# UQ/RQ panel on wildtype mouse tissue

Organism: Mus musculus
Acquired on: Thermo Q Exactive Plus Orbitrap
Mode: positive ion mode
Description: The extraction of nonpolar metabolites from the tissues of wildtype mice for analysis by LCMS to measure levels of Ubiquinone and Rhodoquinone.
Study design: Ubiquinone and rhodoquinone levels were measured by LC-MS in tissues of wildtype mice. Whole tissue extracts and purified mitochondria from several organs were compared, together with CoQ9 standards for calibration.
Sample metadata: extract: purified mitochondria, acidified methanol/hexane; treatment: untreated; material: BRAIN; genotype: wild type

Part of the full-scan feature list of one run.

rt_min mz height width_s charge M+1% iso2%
5.96 611.613 3.2e4 5 - - -
5.96 601.444 3.1e4 18 - - -
5.97 946.787 1.3e5 7 1 67 -
5.97 894.755 1.2e5 9 - - -
5.97 925.728 6.5e4 6 1 68 51
5.97 951.751 3.5e4 8 1 67 -
5.97 941.693 3.0e4 7 1 64 65
5.98 895.741 1.2e5 16 - - -
5.98 923.742 1.0e5 4 - - -
5.98 793.565 3.5e4 31 - - -
5.98 917.836 2.8e4 3 - - -
5.99 983.277 5.4e4 41 - - -
6.00 899.765 3.6e4 2 - - -
6.00 679.485 3.4e4 43 - - -
6.00 918.838 3.4e4 9 - - -
6.01 948.789 7.1e4 9 1 42 -
6.01 868.747 4.6e4 9 - - -
6.01 782.556 2.7e4 57 - - -
6.02 869.726 6.4e4 14 - - -
6.02 916.807 5.9e4 17 - - -
6.03 890.787 1.0e5 9 - - -
6.03 891.812 4.8e4 7 1 62 -
6.03 900.761 4.4e4 21 - - -
6.03 873.769 3.6e4 12 - - -
6.03 820.608 3.2e4 9 - - -
6.04 864.769 3.5e4 6 1 84 -
6.05 615.622 6.4e4 7 - - -
6.05 836.563 3.2e4 5 - - -
6.06 844.743 1.0e5 8 1 57 -
6.06 980.279 9.0e4 40 - - -
6.06 982.277 7.8e4 41 - - -
6.06 872.766 5.7e4 11 - - -
6.06 917.671 5.0e4 6 - - -
6.06 850.677 4.1e4 14 - - -
6.06 849.687 3.6e4 6 - - -
6.06 918.697 3.1e4 4 - - -
6.06 984.274 3.0e4 38 1 54 -
6.07 901.727 9.4e4 9 - - -
6.07 902.719 6.2e4 10 1 39 -
6.07 818.730 4.3e4 7 1 44 -
6.07 846.764 2.7e4 9 1 56 -
6.10 924.801 4.0e4 10 1 71 -
6.10 876.693 4.0e4 7 - - -
6.10 774.573 2.9e4 74 - - -
6.11 981.280 8.2e4 39 - - -
6.11 891.639 4.6e4 9 1 74 -
6.11 810.553 4.4e4 184 1 54 -
6.11 642.511 3.7e4 62 - - -
6.11 820.595 3.4e4 10 - - -
6.12 875.704 7.6e4 10 - - -
6.12 818.577 5.4e4 11 - - -
6.13 890.636 3.5e4 27 - - -
6.14 779.152 4.7e4 7 1 75 65
6.14 631.621 4.2e4 5 - - -
6.14 893.678 3.6e4 12 1 56 -
6.15 819.591 4.1e4 118 - - -
6.15 611.614 3.5e4 9 - - -
6.15 750.530 3.4e4 23 - - -
6.15 753.517 3.3e4 5 - - -
6.15 792.707 2.8e4 9 1 52 -
6.16 610.620 8.1e4 27 - - -
6.16 604.614 3.6e4 53 - - -
6.16 804.605 2.9e4 27 - - -
6.17 854.581 3.0e4 88 1 52 55
6.18 921.737 4.6e4 12 - - -
6.19 818.592 4.7e4 44 - - -
6.20 808.672 7.5e4 4 1 71 -
6.20 810.712 3.5e4 25 1 61 -
6.22 922.779 5.6e4 9 - - -
6.22 977.754 3.8e4 6 1 79 -
6.24 937.731 8.7e4 8 1 66 28
6.26 601.451 2.7e4 11 - - -
6.34 901.640 1.1e5 6 1 81 -
6.38 687.387 3.1e4 110 - - -
6.38 600.611 2.8e4 39 - - -
6.41 953.762 2.8e4 8 1 70 68
6.42 610.617 6.8e4 14 1 45 -
6.42 876.656 3.2e4 20 - - -
6.43 948.803 7.3e4 7 1 77 -
6.43 950.816 5.9e4 6 - - -
6.43 890.638 4.1e4 16 - - -
6.44 927.743 1.2e5 6 1 65 32
6.44 943.716 1.2e5 6 1 67 35
6.44 840.547 8.7e4 38 - - -
6.44 804.779 3.2e4 8 1 63 -
6.45 669.425 3.8e4 96 - - -
6.45 918.697 3.2e4 3 - - -
6.49 917.698 7.6e4 7 - - -
6.49 892.817 3.5e4 7 - - -
6.50 901.725 7.9e4 6 - - -
6.50 902.716 5.5e4 6 - - -
6.50 734.741 4.3e4 10 1 60 18
6.50 737.547 3.3e4 10 - - -
6.50 836.563 2.7e4 6 - - -
6.52 961.694 2.7e4 9 1 93 79
6.53 905.758 3.0e4 8 - - -
6.54 893.695 1.4e5 8 1 66 -
6.54 615.623 6.2e4 14 - - -
6.54 868.688 4.3e4 9 1 63 -
6.55 851.710 8.5e4 8 1 63 -
6.55 840.688 6.4e4 6 1 79 46
6.55 867.674 5.9e4 7 - - -
6.55 879.753 3.2e4 7 - - -
6.56 936.699 3.0e4 7 1 79 -
6.56 909.673 2.8e4 9 - - -
6.57 935.684 4.3e4 7 - - -
6.57 848.778 3.4e4 11 - - -
6.59 820.743 5.8e4 10 1 73 26
6.59 825.695 4.2e4 10 1 56 -
6.61 611.630 3.0e4 4 - - -
6.67 771.643 4.2e4 10 1 63 29
6.67 642.501 2.9e4 7 - - -
6.68 714.590 8.3e4 9 1 48 -
6.69 810.707 3.3e4 34 1 64 -
6.71 832.650 3.8e4 14 - - -
6.71 908.762 3.8e4 24 - - -
6.74 665.588 5.7e4 15 - - -
6.77 742.625 4.4e4 18 1 54 -
6.78 613.611 7.5e4 12 - - -
6.78 900.792 3.5e4 10 - - -
6.81 860.785 3.3e4 7 - - -
6.81 637.600 2.8e4 7 - - -
6.82 626.575 4.4e4 22 - - -
6.82 679.477 3.2e4 19 - - -
6.88 642.606 4.4e4 23 - - -
6.89 636.590 6.7e4 17 1 50 -
6.89 667.613 6.3e4 34 - - -
6.89 692.616 5.3e4 20 1 48 -
6.89 879.599 3.0e4 20 1 81 -
6.93 608.604 3.8e4 15 - - -
6.93 655.611 3.6e4 39 - - -
6.96 654.607 7.6e4 41 - - -
6.96 950.823 5.7e4 7 1 78 -
6.97 955.777 2.8e4 6 1 69 -
6.98 908.771 2.8e4 6 1 81 -
6.99 877.723 3.8e4 4 1 42 -
7.02 636.596 6.0e4 26 - - -
7.02 930.749 3.4e4 6 1 94 -
7.03 924.806 8.7e4 10 1 75 64
7.03 963.718 3.3e4 7 - - -
7.05 615.623 6.5e4 11 - - -
7.05 929.752 5.3e4 7 - - -
7.05 945.726 4.5e4 9 1 72 62
7.05 608.620 3.8e4 7 - - -
7.05 665.633 3.0e4 14 - - -
7.06 902.823 8.0e4 9 1 41 -
7.06 964.717 4.0e4 13 - - -
7.06 907.784 3.1e4 6 - - -
7.06 686.532 2.8e4 5 - - -
7.07 937.702 4.9e4 10 1 75 -
7.07 923.752 4.8e4 6 - - -
7.08 832.651 3.6e4 13 1 55 -
7.09 608.604 3.3e4 14 - - -
7.10 875.262 3.0e4 9 1 66 44
7.10 774.448 2.9e4 9 1 45 -
7.11 869.696 7.4e4 11 1 68 -
7.11 774.433 3.1e4 35 - - -
7.12 853.727 1.2e5 9 1 64 23
7.12 644.496 5.8e4 305 - - -
7.12 797.573 3.7e4 8 - - -
7.13 835.583 4.3e4 31 - - -
7.14 911.683 3.3e4 11 1 65 -
7.15 822.759 6.0e4 8 1 64 -
7.15 827.712 4.1e4 9 1 68 -
7.15 853.169 3.0e4 11 - - -
7.16 843.693 2.9e4 9 - - -
7.17 614.481 3.1e4 5 - - -
7.23 611.590 5.8e4 11 - - -
7.23 879.611 5.0e4 5 - - -
7.33 832.650 3.6e4 19 - - -
7.34 926.828 3.2e4 17 - - -
7.35 694.634 9.2e4 41 1 51 -
7.35 636.587 6.0e4 4 - - -
7.36 665.627 4.5e4 26 - - -
7.37 670.626 6.9e4 41 - - -
7.37 611.578 6.4e4 12 - - -
7.37 893.702 4.0e4 24 - - -
7.37 683.640 3.8e4 33 1 22 -
7.37 922.727 3.5e4 16 - - -
7.37 614.481 3.3e4 18 - - -
7.39 750.527 3.1e4 12 - - -
7.40 682.634 7.9e4 36 - - -
7.40 890.640 4.2e4 128 - - -
7.40 818.590 3.4e4 16 - - -
7.41 664.625 1.0e5 34 - - -
7.41 835.583 4.4e4 19 - - -
7.44 624.598 4.1e4 41 - - -
7.54 774.433 2.8e4 16 - - -
7.55 610.624 7.7e4 10 - - -
7.55 686.403 5.7e4 21 - - -
7.55 835.590 5.0e4 63 - - -
7.55 652.630 4.6e4 31 1 43 -
7.55 618.629 3.9e4 51 - - -
7.55 748.543 3.3e4 6 1 63 -
7.55 611.615 3.2e4 9 - - -
7.55 614.490 3.0e4 5 - - -
7.55 820.607 2.8e4 59 - - -
7.56 631.637 6.6e4 21 - - -
7.56 604.609 4.8e4 19 1 44 -
7.56 836.582 3.1e4 19 - - -
